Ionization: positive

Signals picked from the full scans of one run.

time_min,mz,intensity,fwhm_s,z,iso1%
12.50,199.177,5.1e0,8,-,-
12.51,187.921,2.6e1,19,-,-
12.51,181.928,1.7e1,8,-,-
12.53,297.085,2.5e1,4,-,-
12.53,281.053,1.2e1,44,-,-
12.53,396.328,9.1e0,10,-,-
12.53,501.709,4.1e0,10,-,-
12.57,246.883,1.5e1,8,-,-
12.57,355.072,1.2e1,6,-,-
12.57,144.986,1.0e1,10,-,-
12.57,183.922,9.1e0,9,-,-
12.57,298.078,8.1e0,9,-,-
12.58,119.959,1.8e1,12,-,-
12.58,159.962,1.0e1,8,-,-
12.58,171.146,8.1e0,14,-,-
12.60,109.513,1.0e1,19,-,-
12.63,512.406,8.1e0,7,-,-
12.63,102.969,5.3e0,7,-,-
12.65,284.912,1.8e1,19,-,-
12.65,256.909,1.6e1,6,-,-
12.65,185.988,1.5e1,3,-,-
12.65,600.469,9.1e0,7,-,-
12.68,112.519,1.4e1,6,-,-
12.68,178.992,1.3e1,14,-,-
12.68,128.955,1.2e1,18,-,-
12.70,291.884,2.5e1,10,-,-
12.70,391.283,1.4e1,29,-,-
12.70,124.962,1.3e1,8,-,-
12.70,181.925,1.2e1,5,-,-
12.70,283.260,6.1e0,15,-,-
12.72,113.015,1.5e1,13,-,-
12.72,111.969,1.3e1,20,-,-
12.72,242.886,1.1e1,5,-,-
12.72,103.962,1.1e1,20,-,-
12.72,108.904,8.1e0,8,-,-
12.74,179.064,8.1e0,9,-,-
12.75,101.072,2.5e1,14,-,-
12.77,250.866,2.1e1,19,-,-
12.77,124.958,1.4e1,15,-,-
12.77,112.958,1.3e1,9,-,-
